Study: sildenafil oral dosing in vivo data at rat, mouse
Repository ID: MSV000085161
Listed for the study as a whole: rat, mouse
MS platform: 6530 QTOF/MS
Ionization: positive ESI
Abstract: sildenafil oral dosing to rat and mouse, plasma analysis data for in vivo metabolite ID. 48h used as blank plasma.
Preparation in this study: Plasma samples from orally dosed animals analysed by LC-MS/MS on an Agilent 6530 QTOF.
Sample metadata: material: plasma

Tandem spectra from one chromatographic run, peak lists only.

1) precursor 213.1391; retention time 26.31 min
strong (>30%): 110.0635 131.9276 115.0566 123.1106 109.0657 144.0722 105.0637 198.1221 124.0513
medium (5-30%): 174.9441 197.0374 109.1038 131.9589 107.0879 117.0327 123.0776 106.0695 139.0493 102.9955 111.0839 174.9742 107.0556 156.0963 123.1550 198.1617 134.8922 133.9244 110.1329

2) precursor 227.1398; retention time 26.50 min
strong (>30%): 123.0782 144.9584 108.9852 100.9514 109.0949 154.0597 120.0757
medium (5-30%): 105.0628 101.9591 107.0818 118.0864 109.1247 111.0765 107.0489 172.9626 134.8917 131.0836 145.1056 119.0870 118.9187 182.0777 101.0064 109.0613 112.8963 148.0855 104.9527 142.0733 139.0366

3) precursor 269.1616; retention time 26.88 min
strong (>30%): 105.0711 100.9331 134.8950 123.0793 152.9038 121.0998 119.0862 109.0994 158.9778 107.0727 186.9693 121.0638 135.1113
medium (5-30%): 123.1103 116.9932 111.0409 122.9937 109.0590 127.0746 131.0767 123.8734 131.0460 128.0621 154.8993 122.9412 154.0851 106.9747 194.1528

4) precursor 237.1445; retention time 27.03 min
strong (>30%): 105.0680 123.0859 109.0636
medium (5-30%): 170.1046 116.9954 107.9038 108.9678 107.0798 156.8924 165.9752 140.0389 122.9427 163.0766 135.8674 174.9053 108.0784 122.0638 130.0784 115.0480 105.1169 143.0431 107.9344 129.0685 160.0656 136.8828 134.0985 125.0665 104.0209

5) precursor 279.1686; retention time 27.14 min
strong (>30%): 105.0729 136.9322 159.1139 107.0838 137.0569 111.0752 151.0572 152.9817 152.8966 154.8950 122.0653 187.1397 172.1274 134.9127
medium (5-30%): 123.0759 119.0935 164.8283 130.9647 121.0633 115.0532 128.0539 165.0488 206.8146 131.0787 144.0391 123.1088 134.0564 158.9102

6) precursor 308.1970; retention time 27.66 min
strong (>30%): 196.1342 123.0786 105.0686 102.0279 109.0980 135.0942 121.1016 251.0967 218.8991 197.1356 119.0787
medium (5-30%): 123.0529 133.1106 173.0876 132.8881 111.0764 144.0902 199.0537 139.0704 207.0460 261.1642 129.0661 187.1101 100.9251 110.1030 109.9677 105.0959 203.8516

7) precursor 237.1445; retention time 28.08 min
strong (>30%): 123.0816 105.0672 116.9991 102.9974 137.1023 122.0711 155.0782 192.0564 107.0871 117.0427 164.0513 146.1008 168.0899 143.0861 115.0559 119.0833 140.0555 103.0459 137.0636 106.0753
medium (5-30%): 106.9442 144.0603 105.0326 116.0632 166.0667 151.0527 102.9405 106.9143

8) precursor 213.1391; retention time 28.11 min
strong (>30%): 117.0680 115.0448 128.0588 107.0878 109.0604 104.9566 115.0815 131.9424 120.9686 122.9462 105.0668 105.0091
medium (5-30%): 145.0716 109.0944 123.0760 100.9321 180.0817 186.1260 111.0462 109.1134 130.0666 117.1109 145.0970 139.0627 129.0636 133.9369 107.0409 102.0225

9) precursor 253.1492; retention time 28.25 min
strong (>30%): 172.9584 144.9597 119.0822 105.0673 107.0817 109.0988 128.0587
medium (5-30%): 123.0791 159.1053 116.9933 109.0657 144.0899 111.0411 164.1011 133.0998 135.0799 115.0503 121.0597 156.0789 152.9040 117.0617 116.0618 120.0865 130.0738 120.9495 107.0440 143.0793 107.0087

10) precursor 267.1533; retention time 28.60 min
strong (>30%): 105.0676 109.0656 123.0757 119.0792 144.0240 111.0408 121.0629 206.8527 134.9102 265.0310 165.0931 122.0687 146.1015 170.0926 132.0719 145.9168
medium (5-30%): 223.1115 166.0714 145.1062 112.0788 128.0654 149.0133 133.0591 119.1098 107.0502 107.0924 160.9194 207.0101

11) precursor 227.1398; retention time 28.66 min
strong (>30%): 144.9620 105.0668 123.0790 100.9294 100.9545 120.9537 107.0828 109.0728
medium (5-30%): 108.9833 134.8909 135.0594 100.9811 121.1053 125.0616 117.0043 198.0899 106.9508 123.1202 117.0765 147.1167 127.8666 130.8974 130.0378 145.0506 129.0562 124.1129 115.0476 137.0891

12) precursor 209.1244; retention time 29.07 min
strong (>30%): 105.0635 117.0720 135.0411 122.0925 132.9408 108.0466 116.9668 107.9200 108.9641
medium (5-30%): 134.8939 167.0581 107.0432 117.0276 176.9669 145.0596 128.0737 106.0224 116.9246 108.0841 130.0785 119.0902 130.0345 135.0866 181.0707 102.9941 134.9845 104.9737 118.0666

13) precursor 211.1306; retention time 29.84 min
strong (>30%): 109.0608 156.0721 136.0814 105.0662 120.9515 116.0099 142.0698 138.9668 156.1033 127.0464 135.8700 136.8870 196.0817
medium (5-30%): 104.0589 120.9970 168.0636 182.0972 121.9492 121.0411 131.9314 150.0566 131.9578 155.0781 123.0924 122.9154 196.1083 114.9517 137.0858

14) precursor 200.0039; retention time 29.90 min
strong (>30%): 100.9334 117.0716 127.0516 154.0788 102.0286 108.9535 170.0909 157.0682 107.0437 104.0509 121.0134 143.0594 117.9719 110.9822 112.9481 124.9378 112.9680
medium (5-30%): 101.9347 106.0297 114.9449 123.0890 101.9595 160.1277 144.0826 115.0524 101.0333 190.0547 122.0101

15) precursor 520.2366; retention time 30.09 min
strong (>30%): 466.2029 420.1955 467.2099 422.2091 418.1761
medium (5-30%): 484.2128 464.1845 423.2192 440.2237 335.1337 361.1530 388.1590 404.1765 292.0709 333.1226 406.1800 465.1837 422.2735 303.0845 161.0108 485.2229 421.2052 391.1662 468.2236 253.1913 334.1204 359.1493 362.1690

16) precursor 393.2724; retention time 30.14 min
strong (>30%): 123.0547
medium (5-30%): 106.0269 123.1103 124.0522
weak (<5%): 123.1544 107.0290 107.0509

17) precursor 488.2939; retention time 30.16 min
strong (>30%): 488.2950
medium (5-30%): 413.2668 470.2914 434.2561 390.2668 471.2905 392.2503 454.2424 161.1346 414.2712 237.1591 435.2586 436.2438 227.1693 452.2797
weak (<5%): 319.2324 302.1790 470.3961 391.2753 251.1804 410.2623 361.2248 300.1560 408.2736 395.2335 453.2630 437.2444 249.1602

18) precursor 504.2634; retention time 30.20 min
strong (>30%): 486.2499 504.2616 422.2269
medium (5-30%): 487.2483 468.2355 424.2414 406.2469 450.2295 436.2500 425.2527 469.2358 314.1257 440.2354 376.2167 486.3990 177.1092 468.2953 121.0655 423.2256 452.2300 229.0830 372.0331
weak (<5%): 451.2328 355.1757 443.2628 176.9441 124.0736 126.0179

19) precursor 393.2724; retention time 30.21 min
strong (>30%): 123.0559
medium (5-30%): 106.0261 124.0572 123.1119 342.1220
weak (<5%): 109.0923 203.9134 193.9926

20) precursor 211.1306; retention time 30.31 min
strong (>30%): 109.0628 115.0566 127.0555 107.0942 149.0140 184.1054 103.0552 118.0617 123.0396 141.0714 181.0946 113.9636 105.0916 123.0967 119.0839
medium (5-30%): 135.9074 136.0530 123.1210 100.9293 131.9256 129.9227 110.0727 109.1042 135.0897 122.0886 153.0745 114.9446 118.9234

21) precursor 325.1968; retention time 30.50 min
strong (>30%): 109.0661 123.0789 111.0759 105.0710 307.2277 145.0657 253.1252 145.1004 107.0916 121.0974 142.0761 152.8985 199.1455 115.0446 139.1014 120.0843 185.1250 121.0610
medium (5-30%): 138.9859 149.9188 151.0825 307.2633 147.1143 196.1254 136.9241 172.8604 175.1100 254.1242

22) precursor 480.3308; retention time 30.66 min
strong (>30%): 145.0947 185.1339 319.2433 119.0825 112.0787 227.1717 172.0942 209.1432 173.1130 154.0851 134.0944 159.1150 201.1669 420.6753 158.1005 238.7977 105.0689 337.2405 208.1229 228.1931 130.0814 199.1449 111.0740 167.0681 223.1467 135.1192 425.1553 204.1769

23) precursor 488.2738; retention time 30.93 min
strong (>30%): 452.2381 408.2591 426.2646 488.2700 453.2674 123.0772 401.1341 107.0877 127.0689 304.9085 409.2458
medium (5-30%): 161.1283 193.1184 471.2728 175.1065 189.0562 219.0684 466.2004 314.1880 124.0031 452.3029 331.1609 406.2289 470.2529 371.2217 152.1116 166.9099 410.2813

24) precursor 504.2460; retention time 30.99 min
strong (>30%): 422.2043 112.0885 129.1047 424.2172 137.1300 129.0616 396.2668 332.1689 189.1107 407.1903 116.0320 250.0786 392.2228 122.1049 233.1383 367.1699 324.7969 396.2951 145.0903 143.0847 312.1451 363.1718 172.9857
medium (5-30%): 339.2788 312.1857 258.0779 141.1061 426.2179

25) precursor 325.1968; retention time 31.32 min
strong (>30%): 105.0660 123.0799 125.1023 107.0807 196.1308 198.9155 140.9097 121.0981 111.0787 132.0850 151.1171 113.0654 113.1010 147.1100 117.0679 165.0777 161.0878 139.0672
medium (5-30%): 165.9668 174.9196 147.0774 114.9809 109.0642 135.1075 170.1044 139.1027 110.0928 185.1093

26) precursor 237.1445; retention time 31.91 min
strong (>30%): 115.0555 109.0660 123.0725 105.0676 116.9909 115.9230 164.0548 105.0296
medium (5-30%): 139.0575 132.9164 136.9326 108.0702 137.1074 146.0685 120.9427 140.0554 119.0801 129.0667 139.0822 116.0474 162.1216 121.0624 127.9153 117.0819 166.0561 136.1138 109.0210 136.0836

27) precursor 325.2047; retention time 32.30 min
strong (>30%): 123.0758 105.0669 125.0952 109.0639 113.0570 145.0983 133.1027 168.1423 213.0362 139.0735 138.9905 110.0920 107.0889 128.8612 121.0953 196.1167 128.0588 161.1235 133.0532 114.0562 170.0525 111.1036 177.9012 172.0893
medium (5-30%): 140.9891 165.0551 116.9740 117.0701

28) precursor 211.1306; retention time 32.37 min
strong (>30%): 109.0839 103.0597 134.0933 102.0047 115.0515 121.9750 131.9304 176.0409
medium (5-30%): 141.0367 129.0610 156.0370 132.0679 105.0645 114.0324 107.0515 165.0622 123.0847 127.0326 144.9604 139.0598 105.0851 168.0800 106.0769 120.9579 138.1563 132.1259 132.9741 111.0850

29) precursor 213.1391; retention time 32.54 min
strong (>30%): 140.0469 146.0460 105.0678 128.9608 109.0638 131.9334 114.0868 100.9257 115.0496 141.0612 135.0093 111.0422
medium (5-30%): 101.0418 140.0833 197.0658 142.0573 144.9568 110.0680 126.9207 166.0724 109.9583 128.9916 118.9076 110.0118 133.0713 105.1078 123.8462 109.1302

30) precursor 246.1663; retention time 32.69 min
strong (>30%): 107.0828 109.0988 122.9063 109.0615 146.0547 123.0764 135.0825 138.0954 129.0710 232.1125 141.0744 111.0585 132.0902 176.1491
medium (5-30%): 145.0965 171.0082 120.9670 217.0387 104.0605 133.0972 100.9287 165.0365 134.0996 122.9527 128.0602 110.1033 149.1147 128.0835

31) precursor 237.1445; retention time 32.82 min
strong (>30%): 105.0671 117.0609 123.0784 161.0571 129.0673 115.0522 166.0647 145.0950 116.9067 115.0708 182.9071 222.1207 123.1110 140.0466 119.0906 150.9583 110.0967 105.0306
medium (5-30%): 114.0269 120.9936 136.8920 107.0828 195.0989 165.0406 112.0805 135.0673 107.0421 108.0385

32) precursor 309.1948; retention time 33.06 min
strong (>30%): 105.0710 123.0800 172.9297 109.0594 153.0461 151.0789 101.0587 134.0622 136.1105 111.0434 165.0579 124.0846 137.0894 130.0700 163.1315 175.1178 239.1396 190.8700 105.1325 112.1060 190.9065 133.0984 153.0842 125.0611 107.0890 101.0807
medium (5-30%): 145.1021 109.0935

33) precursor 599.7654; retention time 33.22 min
strong (>30%): 110.0713 120.0830 129.1001
medium (5-30%): 115.0487 132.0800 275.1543 111.0794 117.0529 226.1220 102.0873 173.1208 498.1611 386.2163 159.0882 247.1396 101.0667 241.1886 113.0741 251.1441 102.0524 330.1494 420.1776 516.9518 136.0696 535.2838 383.1865 177.0267 401.1591

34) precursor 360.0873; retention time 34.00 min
strong (>30%): 172.9550 174.9522
medium (5-30%): 125.1071 144.9600 146.9575 173.9589 126.0949

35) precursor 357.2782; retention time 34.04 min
strong (>30%): 172.9551
medium (5-30%): 125.1066 144.9597

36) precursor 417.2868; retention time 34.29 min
strong (>30%): 129.0182 111.0075 139.0027
medium (5-30%): 112.0094 105.0674 149.0244
weak (<5%): 140.0044 129.1184

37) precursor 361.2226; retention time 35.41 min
strong (>30%): 111.0074 129.0179 139.0029
medium (5-30%): 112.0125
weak (<5%): 130.0235

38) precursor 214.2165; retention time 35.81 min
strong (>30%): 115.0519 106.0630 168.0330 128.0636 127.0465 124.0801 102.0275 135.0088 107.0795 101.9527 115.0840 105.0655 152.0697 187.1280 110.9924 169.0373 133.1117 105.0798
medium (5-30%): 139.0662 178.0926 143.1257 114.0284 197.0534 200.0927 185.1214 119.0866 187.1034 102.0791

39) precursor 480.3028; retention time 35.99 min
strong (>30%): 184.0726 104.1067
medium (5-30%): 124.9995 166.0611
weak (<5%): 185.0751

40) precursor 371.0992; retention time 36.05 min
strong (>30%): 250.9685 267.0018 251.9692
medium (5-30%): 265.0184 248.9893 252.9677 133.0137 268.0022 281.0529 147.0641 268.9958 222.9347 149.0490 207.0301 101.0579 266.0193 191.0066
weak (<5%): 192.9807

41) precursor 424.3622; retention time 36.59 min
strong (>30%): 109.0993 133.0847 101.0594 107.0868 123.1155 258.1841 111.0424 111.0858 124.9988 166.0687
medium (5-30%): 134.0716 135.1154 186.1194 155.0806 119.0834 139.0669 147.0791 105.0636 165.0898 149.1248 101.0931 149.0339 173.1200 124.0804 159.1143 143.0868 111.1348 180.1437

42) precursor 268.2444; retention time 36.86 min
strong (>30%): 118.9227 104.1079 109.1043
medium (5-30%): 170.1048 164.9524 105.0718 143.0769 102.0887 161.9325 125.0929 123.0786 106.0743 191.0011 120.0841 119.0829 172.1239 152.0883 125.0004 163.9575 136.9272 145.0487 126.0882 120.9555 136.9934 123.1102 185.1217 141.0614 135.9358

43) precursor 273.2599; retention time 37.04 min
strong (>30%): 244.1145 129.0686 197.1196 148.1094 111.0795 118.0719 149.0198 112.9907 133.8905 130.0349 156.0914 172.1160 133.1002 202.0509 148.1521 142.0765 146.0570 160.0802 206.0981 157.0959
medium (5-30%): 119.0786 107.0399 185.8833 131.0400 225.1218 156.1295 149.0650 226.2741

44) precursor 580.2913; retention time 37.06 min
strong (>30%): 104.1071 162.9476
medium (5-30%): 283.2616 105.1077 419.1875 255.2315 136.9309 431.1924 295.1961 163.9464
weak (<5%): 192.9653 236.9846

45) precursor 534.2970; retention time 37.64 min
strong (>30%): 104.1071
medium (5-30%): 184.0754 105.1091 196.0500 281.0499 124.9974 109.1051 254.0091 123.1186 181.0233 237.9846
weak (<5%): 247.9570 328.6903 195.0642 211.0284 504.3400 107.0845 162.9515 314.2583 201.1115 195.1195 209.0309

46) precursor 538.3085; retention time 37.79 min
strong (>30%): 405.1996 104.1061 246.0462 284.0650 406.2025 222.9960 417.1970
medium (5-30%): 464.2742 226.0403 345.1951 418.1934 461.2109 186.9759 184.0729 240.9986 361.1634 264.2531 448.2679 465.2810 184.9961 521.2969 174.9524 191.9918 112.0404 246.1424 353.2357 166.9685
weak (<5%): 133.0986

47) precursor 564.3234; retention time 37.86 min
strong (>30%): 104.1042 246.0474 222.9918 431.2140
medium (5-30%): 490.2870 123.1211 387.1964 443.2183 184.0753 369.1697 120.9901 371.1894 498.8253 137.0945 121.0894 379.0365 370.1757 415.1790 284.0525 282.0627 162.9757 323.2332 178.9741 296.0802 158.9704 444.2114 430.1870 102.9841

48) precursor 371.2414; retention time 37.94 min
strong (>30%): 181.0761 195.0943 123.0809 223.1193 227.0295 158.9875 127.0326 174.8793 167.0126 250.9588 131.9368 117.0011 180.9607 184.0992 169.0496 343.1221 181.0327 222.9271 120.0610
medium (5-30%): 265.1211 237.1441 251.1100 278.1952 117.0297 173.0834 180.9946 169.0736 109.0598

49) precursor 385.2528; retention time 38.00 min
strong (>30%): 133.0328 180.8672 293.1732 161.9887 109.0739 148.9974 181.0753 133.0593 105.0657 121.1003 167.0633 143.0191 119.0668 157.0338 194.0686 142.0470 137.0883 263.0804 161.0931 125.9967 294.1773 138.1178 158.0677 195.0874 109.1021 293.1290 253.0973 159.1097

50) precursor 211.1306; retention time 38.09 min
strong (>30%): 129.0707 120.9495 139.0509 119.0801 108.9606 131.9306 116.9892 122.9485
medium (5-30%): 184.0750 115.0504 119.0127 107.0979 109.9704 129.1095 104.9575 104.9860 123.0773 137.0620 107.9234 195.0994 109.0118 167.8250 103.0488 169.0632 184.1214 204.2602 129.1724 106.9427

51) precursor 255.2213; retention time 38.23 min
strong (>30%): 120.9560 172.9516 116.9905 144.9544 140.9570 125.9683 142.9745 145.0797 128.9960 119.0781 110.9499 121.0619 102.9800 110.9803 105.0643 111.0474
medium (5-30%): 169.9049 133.0945 211.0608 137.0983 118.9136 133.9009 126.9447 123.8883 138.9688 113.9694 138.9097 113.9149
